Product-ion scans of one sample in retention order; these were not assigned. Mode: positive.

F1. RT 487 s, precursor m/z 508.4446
214.140 -- 4
295.311 -- 12
429.319 -- 100
430.322 -- 21
431.324 -- 5
508.447 -- 22

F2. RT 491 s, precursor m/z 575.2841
133.086 -- 5
455.336 -- 13
456.336 -- 5
573.346 -- 5
575.281 -- 100

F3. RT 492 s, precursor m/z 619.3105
133.086 -- 2
177.111 -- 3
499.364 -- 9
500.368 -- 5
539.355 -- 4
617.372 -- 8
619.310 -- 100

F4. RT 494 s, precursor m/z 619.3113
499.362 -- 9
500.356 -- 3
539.353 -- 2
617.371 -- 17
619.311 -- 100

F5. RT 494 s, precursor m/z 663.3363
543.388 -- 5
544.383 -- 1
561.408 -- 2
661.392 -- 2
663.337 -- 100

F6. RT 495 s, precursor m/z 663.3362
543.389 -- 8
544.395 -- 6
561.395 -- 3
661.393 -- 6
663.336 -- 100

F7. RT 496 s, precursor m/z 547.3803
102.066 -- 5
121.067 -- 6
133.085 -- 9
144.077 -- 6
247.203 -- 8
451.240 -- 6
547.379 -- 100

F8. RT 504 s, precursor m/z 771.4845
133.083 -- 2
248.209 -- 1
291.231 -- 1
771.486 -- 100

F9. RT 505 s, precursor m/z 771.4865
771.487 -- 100

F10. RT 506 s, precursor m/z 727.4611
727.461 -- 100

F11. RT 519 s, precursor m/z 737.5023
305.242 -- 3
737.501 -- 100

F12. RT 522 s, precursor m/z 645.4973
133.085 -- 100
169.195 -- 19
177.113 -- 78
213.220 -- 20
221.139 -- 16
257.245 -- 17
460.287 -- 16
627.464 -- 23
628.481 -- 17

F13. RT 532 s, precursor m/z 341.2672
90.088 -- 2
298.351 -- 3
341.266 -- 100

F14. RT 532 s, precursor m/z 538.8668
102.067 -- 17
131.067 -- 16
133.084 -- 49
144.072 -- 37
166.089 -- 46
177.111 -- 100
188.098 -- 18
215.129 -- 35
283.263 -- 80
333.189 -- 26
375.195 -- 26
377.220 -- 21
419.231 -- 16
525.285 -- 19

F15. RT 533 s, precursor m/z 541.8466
133.087 -- 13
144.072 -- 9
177.112 -- 18
215.127 -- 73
216.132 -- 11
283.264 -- 75
284.265 -- 8
526.293 -- 7
541.846 -- 100

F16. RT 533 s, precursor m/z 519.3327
133.085 -- 5
144.076 -- 6
166.085 -- 2
177.110 -- 7
188.102 -- 4
221.141 -- 4
289.163 -- 2
297.013 -- 2
333.187 -- 7
375.198 -- 3
377.211 -- 5
414.291 -- 3
419.229 -- 4
463.248 -- 2
516.334 -- 3
516.833 -- 4
517.372 -- 38
519.332 -- 100

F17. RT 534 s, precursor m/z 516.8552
124.080 -- 28
133.086 -- 92
144.075 -- 78
146.096 -- 28
155.099 -- 37
166.089 -- 41
177.113 -- 100
178.120 -- 26
183.210 -- 33
211.182 -- 29
221.138 -- 45
289.163 -- 31
311.295 -- 32
333.188 -- 78
334.186 -- 32
377.220 -- 85
378.225 -- 25
413.285 -- 24
419.227 -- 37
451.172 -- 25

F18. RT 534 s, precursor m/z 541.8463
125.095 -- 4
133.086 -- 4
166.092 -- 3
215.128 -- 96
216.128 -- 12
283.263 -- 100
284.267 -- 30
289.166 -- 3
377.211 -- 4
541.846 -- 31

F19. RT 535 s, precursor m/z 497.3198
133.087 -- 8
144.076 -- 7
166.092 -- 4
177.112 -- 5
289.160 -- 3
331.168 -- 2
333.189 -- 4
375.200 -- 3
377.211 -- 2
457.308 -- 2
481.258 -- 2
494.310 -- 3
494.803 -- 4
497.320 -- 100

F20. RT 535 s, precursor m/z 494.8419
124.078 -- 25
133.086 -- 100
144.075 -- 72
166.092 -- 23
177.112 -- 66
188.102 -- 24
221.140 -- 18
233.072 -- 18
261.131 -- 16
262.119 -- 16
289.159 -- 34
333.189 -- 53
377.215 -- 47
378.222 -- 15
419.232 -- 19
421.239 -- 18
427.214 -- 25
481.261 -- 16

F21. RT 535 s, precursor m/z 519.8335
133.087 -- 13
162.990 -- 12
177.110 -- 12
282.280 -- 10
333.193 -- 13
357.203 -- 10
359.206 -- 16
517.372 -- 53
519.833 -- 100

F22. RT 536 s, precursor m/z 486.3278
133.086 -- 100
177.109 -- 42
289.161 -- 45
311.293 -- 36
333.187 -- 52
375.198 -- 44
427.203 -- 48
430.379 -- 33

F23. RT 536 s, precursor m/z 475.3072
133.088 -- 7
144.076 -- 6
177.112 -- 3
188.100 -- 5
199.090 -- 2
221.138 -- 5
282.283 -- 7
289.163 -- 4
311.295 -- 2
333.186 -- 5
375.221 -- 2
377.207 -- 3
420.236 -- 2
437.238 -- 4
472.292 -- 2
472.802 -- 4
473.346 -- 21
475.306 -- 100

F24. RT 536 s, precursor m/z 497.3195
133.085 -- 5
144.076 -- 9
166.090 -- 8
177.112 -- 7
188.102 -- 3
255.232 -- 3
289.157 -- 3
333.190 -- 6
375.204 -- 3
377.216 -- 6
494.817 -- 4
497.319 -- 100

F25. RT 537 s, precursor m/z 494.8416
133.086 -- 83
134.089 -- 51
144.078 -- 28
166.086 -- 50
177.114 -- 100
282.274 -- 30
289.162 -- 30
333.186 -- 63
377.218 -- 72
481.261 -- 47

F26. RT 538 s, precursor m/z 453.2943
133.088 -- 7
144.073 -- 4
177.113 -- 11
419.231 -- 4
450.291 -- 5
450.790 -- 6
453.294 -- 100

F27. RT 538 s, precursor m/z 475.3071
133.084 -- 9
144.076 -- 8
166.089 -- 7
177.111 -- 9
282.278 -- 6
311.292 -- 5
333.187 -- 6
377.215 -- 11
472.293 -- 6
472.787 -- 6
473.344 -- 32
475.306 -- 100

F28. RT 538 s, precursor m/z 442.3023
289.162 -- 43
309.279 -- 70
310.308 -- 69
323.296 -- 64
333.191 -- 100
377.212 -- 66

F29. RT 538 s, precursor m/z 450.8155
133.086 -- 100
144.075 -- 49
166.097 -- 44
177.113 -- 57
277.094 -- 47
333.187 -- 66
429.280 -- 53
437.240 -- 48

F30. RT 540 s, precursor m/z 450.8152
133.086 -- 73
177.113 -- 100
333.188 -- 54
375.206 -- 61

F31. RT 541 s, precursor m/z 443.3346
311.291 -- 11
443.334 -- 100

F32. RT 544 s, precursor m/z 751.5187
751.519 -- 100

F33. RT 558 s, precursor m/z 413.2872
131.079 -- 8
311.295 -- 27
312.299 -- 11
355.281 -- 6
413.287 -- 100

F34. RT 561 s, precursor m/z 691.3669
177.114 -- 4
571.413 -- 4
691.367 -- 100

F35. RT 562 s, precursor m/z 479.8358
133.084 -- 100
144.077 -- 48
166.089 -- 45
177.110 -- 87
221.137 -- 42
287.148 -- 28
377.215 -- 50
399.279 -- 28
413.293 -- 39
443.294 -- 28
457.311 -- 27

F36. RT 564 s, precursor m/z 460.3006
144.075 -- 7
289.163 -- 10
333.187 -- 13
334.186 -- 8
377.205 -- 7
437.233 -- 8
457.299 -- 10
460.304 -- 100

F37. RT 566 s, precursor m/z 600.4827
215.128 -- 100
216.130 -- 16
311.295 -- 86
312.298 -- 24
313.300 -- 4
600.476 -- 20

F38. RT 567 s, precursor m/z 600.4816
177.092 -- 4
207.097 -- 4
215.127 -- 87
216.131 -- 13
311.295 -- 100
312.297 -- 32
600.481 -- 35

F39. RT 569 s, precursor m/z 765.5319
765.531 -- 100

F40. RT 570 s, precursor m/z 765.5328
765.531 -- 100

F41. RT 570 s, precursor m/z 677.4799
677.481 -- 100

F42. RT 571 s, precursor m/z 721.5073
721.507 -- 100

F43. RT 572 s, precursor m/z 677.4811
677.481 -- 100

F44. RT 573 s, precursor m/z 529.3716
283.269 -- 4
529.371 -- 100

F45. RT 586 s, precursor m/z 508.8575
133.088 -- 100
177.111 -- 82
188.102 -- 53
221.139 -- 38
333.183 -- 32
377.212 -- 42
421.252 -- 36

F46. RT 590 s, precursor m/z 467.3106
177.108 -- 12
467.310 -- 100

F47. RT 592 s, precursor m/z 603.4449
601.411 -- 5
603.444 -- 100

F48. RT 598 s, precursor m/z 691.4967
133.088 -- 6
691.494 -- 100

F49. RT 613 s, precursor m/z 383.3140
214.252 -- 2
383.314 -- 100

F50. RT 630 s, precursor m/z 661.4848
661.486 -- 100

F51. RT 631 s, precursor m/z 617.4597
617.459 -- 100

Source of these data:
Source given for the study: Homo sapiens
Instrument: maXis
Health: no asthma
Material: child mattress dust
Title: Mattress Dust
Repository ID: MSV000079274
